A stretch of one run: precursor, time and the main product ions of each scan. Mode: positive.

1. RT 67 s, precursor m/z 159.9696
89.939=393; 97.969=299; 112.961=504; 117.065=154; 118.063=436; 123.083=103; 125.092=470; 130.967=393; 137.982=256; 141.050=376; 141.964=581; 145.080=615; 159.970=1000

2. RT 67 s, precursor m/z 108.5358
97.515=642; 98.510=1000

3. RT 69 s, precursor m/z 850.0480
205.197=99; 221.948=430; 227.923=450; 247.940=305; 393.144=265; 395.113=384; 426.717=40; 439.997=298; 451.953=179; 488.748=185; 505.081=245; 580.770=199; 587.954=338; 634.904=278; 657.100=126; 676.033=265; 693.983=252; 722.850=258; 750.376=205; 776.826=252; 808.001=1000; 809.017=192; 850.040=497

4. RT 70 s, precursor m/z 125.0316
124.086=1000; 125.060=555; 125.080=345

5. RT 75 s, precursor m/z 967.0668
225.114=223; 248.914=233; 418.812=270; 420.808=295; 461.994=244; 539.210=254; 565.966=181; 677.968=145; 678.004=285; 685.114=187; 699.929=238; 730.793=249; 768.785=155; 809.249=228; 856.943=135; 890.412=150; 919.312=31; 921.139=119; 922.005=1000; 922.129=171; 923.005=249; 923.777=114; 927.546=62

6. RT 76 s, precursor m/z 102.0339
79.018=224; 83.044=408; 85.025=504; 88.022=1000; 88.066=560; 97.026=520

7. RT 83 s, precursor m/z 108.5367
90.945=434; 95.294=49; 97.513=328; 98.511=1000

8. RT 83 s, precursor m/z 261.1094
82.956=608; 97.099=618; 107.083=443; 149.094=712; 153.168=62; 201.072=495; 208.141=350; 209.149=278; 216.925=578; 225.150=526; 227.159=423; 228.163=371; 245.168=495; 261.112=1000

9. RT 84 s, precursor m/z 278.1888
117.073=596; 118.058=239; 159.002=422; 178.943=459; 204.037=605; 207.110=532; 213.077=560; 218.112=532; 220.069=477; 233.127=440; 234.133=542; 236.964=542; 278.189=1000

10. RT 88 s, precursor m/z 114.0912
113.022=140; 113.068=145; 113.964=103; 114.056=168; 114.092=1000

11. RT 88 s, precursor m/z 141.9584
97.062=1000; 97.101=790; 111.042=371; 118.961=500

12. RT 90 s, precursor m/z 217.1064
111.046=161; 112.054=552; 118.084=281; 155.071=287; 156.113=460; 160.104=362; 165.006=287; 175.985=437; 181.082=236; 183.101=322; 184.174=253; 185.082=270; 193.002=236; 199.135=305; 200.098=287; 217.105=1000

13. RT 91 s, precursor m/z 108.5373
78.475=36; 97.503=190; 97.631=113; 98.513=1000

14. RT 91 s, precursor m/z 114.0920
111.356=170; 114.090=1000

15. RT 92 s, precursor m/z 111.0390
79.016=545; 88.023=1000; 97.030=512; 99.018=455

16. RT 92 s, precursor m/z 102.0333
88.024=1000; 90.526=451; 97.029=534; 97.530=286; 99.532=662

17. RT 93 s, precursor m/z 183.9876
97.968=438; 98.969=423; 98.983=438; 102.970=431; 111.884=343; 117.937=314; 118.946=401; 123.046=255; 125.985=401; 130.967=314; 131.975=445; 141.959=657; 142.966=453; 143.028=88; 143.840=234; 143.957=175; 143.994=358; 147.077=285; 159.970=1000; 167.017=401; 167.110=511; 171.989=255; 176.983=394; 177.984=643

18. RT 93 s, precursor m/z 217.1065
80.949=346; 104.070=303; 106.036=255; 111.044=330; 125.089=223; 129.047=112; 137.058=266; 140.908=218; 155.072=627; 155.108=266; 156.075=271; 169.982=287; 173.085=1000; 177.952=335; 183.097=479; 184.093=181; 193.135=277; 199.165=245; 200.078=202; 202.082=250; 217.105=825

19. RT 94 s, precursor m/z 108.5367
89.508=413; 97.519=313; 98.513=1000; 99.066=133

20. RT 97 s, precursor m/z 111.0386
79.015=764; 87.003=933; 88.023=461; 90.988=393; 91.032=978; 96.007=427; 97.009=641; 99.014=865; 99.137=101; 100.030=214; 102.036=1000

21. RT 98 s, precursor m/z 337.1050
143.111=981; 285.036=1000; 294.010=904; 296.811=327

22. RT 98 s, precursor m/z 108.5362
87.002=470; 88.375=128; 88.862=121; 96.173=74; 98.511=1000; 105.021=383

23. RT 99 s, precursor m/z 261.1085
101.054=736; 107.087=847; 149.094=514; 155.971=528; 167.107=653; 175.021=778; 190.956=666; 219.194=347; 219.818=292; 226.928=1000; 227.135=555; 227.168=750; 234.066=736; 243.155=555

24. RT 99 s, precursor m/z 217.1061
111.046=340; 140.863=77; 147.115=237; 156.073=391; 173.080=423; 173.790=263; 183.102=295; 192.983=301; 198.994=513; 199.090=308; 201.117=276; 217.105=1000

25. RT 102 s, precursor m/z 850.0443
169.040=670; 280.343=128; 299.922=183; 319.938=477; 362.996=449; 391.978=385; 392.943=174; 420.971=293; 430.961=413; 480.019=449; 531.982=275; 563.962=275; 565.985=303; 610.666=358; 655.989=229; 675.981=339; 723.935=358; 807.988=1000; 808.119=321; 808.265=321; 808.983=449; 847.831=578; 850.049=899

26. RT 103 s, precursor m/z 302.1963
102.089=273; 123.114=323; 132.029=328; 189.095=301; 197.189=284; 215.206=323; 258.038=388; 266.732=262; 267.031=180; 267.854=202; 280.926=273; 286.279=344; 302.194=1000

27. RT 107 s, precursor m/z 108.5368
87.024=812; 90.949=536; 98.014=1000

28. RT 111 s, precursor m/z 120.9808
79.018=909; 84.958=879; 88.023=1000; 102.004=455; 105.879=273

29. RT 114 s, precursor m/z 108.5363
87.004=611; 88.510=667; 97.515=528; 98.511=1000; 99.226=139; 102.102=602

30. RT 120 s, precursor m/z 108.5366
97.515=646; 98.511=1000; 98.576=147; 99.016=245; 101.348=293

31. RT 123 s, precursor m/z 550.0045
133.981=1000; 138.938=114; 223.090=324; 231.933=290; 258.959=272; 297.943=272; 337.106=553; 339.106=447; 376.968=281; 485.015=324; 490.943=430; 509.873=579; 520.001=386; 526.992=518; 531.098=562; 536.978=535; 537.978=430

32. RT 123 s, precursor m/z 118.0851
78.039=121; 85.055=155; 118.086=1000

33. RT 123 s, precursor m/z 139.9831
81.934=169; 82.024=427; 84.961=315; 95.043=270; 102.971=421; 109.067=332; 114.090=421; 115.966=202; 121.972=281; 139.981=1000

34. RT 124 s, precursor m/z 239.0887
137.104=234; 163.078=292; 164.037=102; 164.091=221; 184.131=230; 221.156=261; 235.101=274; 239.087=1000

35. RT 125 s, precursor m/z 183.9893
97.969=456; 106.943=251; 121.095=278; 124.055=220; 125.029=293; 125.069=215; 133.955=230; 137.062=241; 141.961=199; 148.973=293; 155.106=204; 156.146=309; 159.969=1000; 165.095=293; 167.102=225; 177.979=199

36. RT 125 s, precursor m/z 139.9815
98.955=316; 113.026=358; 115.966=268; 116.965=216; 117.015=442; 139.982=1000

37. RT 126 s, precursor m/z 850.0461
173.997=308; 210.918=256; 231.945=444; 237.944=547; 245.940=325; 247.927=496; 291.941=273; 301.919=376; 394.063=308; 423.954=273; 476.958=342; 495.947=427; 532.803=222; 556.744=325; 635.957=179; 654.214=222; 675.994=632; 677.006=342; 708.010=333; 728.452=248; 741.283=188; 807.997=1000; 809.000=248; 809.142=222; 809.895=171; 810.109=120; 819.666=376; 850.038=461

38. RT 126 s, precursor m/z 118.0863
117.052=389; 118.087=1000

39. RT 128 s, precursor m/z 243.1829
86.974=45; 101.020=53; 102.091=221; 111.082=36; 115.981=53; 121.106=82; 122.951=43; 123.114=131; 143.109=67; 159.007=45; 162.001=45; 183.096=78; 183.137=70; 184.987=79; 195.026=51; 200.129=63; 202.968=48; 203.969=58; 206.932=49; 209.166=69; 221.016=79; 227.165=78; 243.182=1000

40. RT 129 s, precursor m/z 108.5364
87.003=984; 89.504=519; 89.962=504; 97.511=481; 98.512=1000

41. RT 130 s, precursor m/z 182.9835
83.050=464; 84.957=477; 97.969=726; 113.962=693; 131.981=301; 140.043=150; 141.961=765; 141.989=274; 142.933=39; 148.978=242; 149.077=464; 150.057=444; 159.971=824; 160.973=490; 177.982=1000

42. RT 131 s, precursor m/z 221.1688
123.074=1000; 123.116=635; 163.023=810; 163.043=889; 177.036=778

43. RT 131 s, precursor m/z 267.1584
95.086=325; 111.078=300; 133.091=360; 250.148=223; 250.224=228; 267.158=1000

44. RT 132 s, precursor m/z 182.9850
97.972=376; 105.034=388; 113.963=612; 121.097=347; 125.058=406; 125.987=376; 128.055=147; 130.969=259; 140.955=276; 141.955=488; 159.969=1000; 159.996=400; 160.966=212; 163.211=35; 180.112=347

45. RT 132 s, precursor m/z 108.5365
87.002=1000; 98.028=353; 100.042=765

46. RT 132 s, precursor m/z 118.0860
118.085=1000

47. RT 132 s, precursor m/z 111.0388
77.998=295; 87.001=614; 88.017=355; 96.007=693; 97.034=307; 99.013=1000; 99.924=78; 100.070=235

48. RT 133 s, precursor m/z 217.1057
91.053=542; 107.071=508; 123.076=491; 137.093=331; 155.108=347; 173.080=805; 174.979=288; 184.112=365; 194.938=339; 198.000=466; 199.095=678; 217.104=1000

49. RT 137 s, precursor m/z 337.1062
101.058=144; 130.008=64; 145.068=195; 151.104=134; 188.890=44; 217.153=221; 261.058=97; 286.111=131; 286.881=97; 292.981=144; 321.334=255; 324.123=221; 335.178=181; 335.320=164; 337.104=1000

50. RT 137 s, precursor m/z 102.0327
88.023=1000; 97.025=489; 100.032=525

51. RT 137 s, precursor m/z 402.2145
202.106=483; 205.001=308; 214.752=192; 223.102=285; 277.101=262; 277.130=302; 281.029=122; 310.865=198; 330.984=209; 348.264=337; 359.260=174; 361.124=337; 363.966=174; 382.251=256; 402.215=1000

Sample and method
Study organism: Homo sapiens
Mass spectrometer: maXis
Preparation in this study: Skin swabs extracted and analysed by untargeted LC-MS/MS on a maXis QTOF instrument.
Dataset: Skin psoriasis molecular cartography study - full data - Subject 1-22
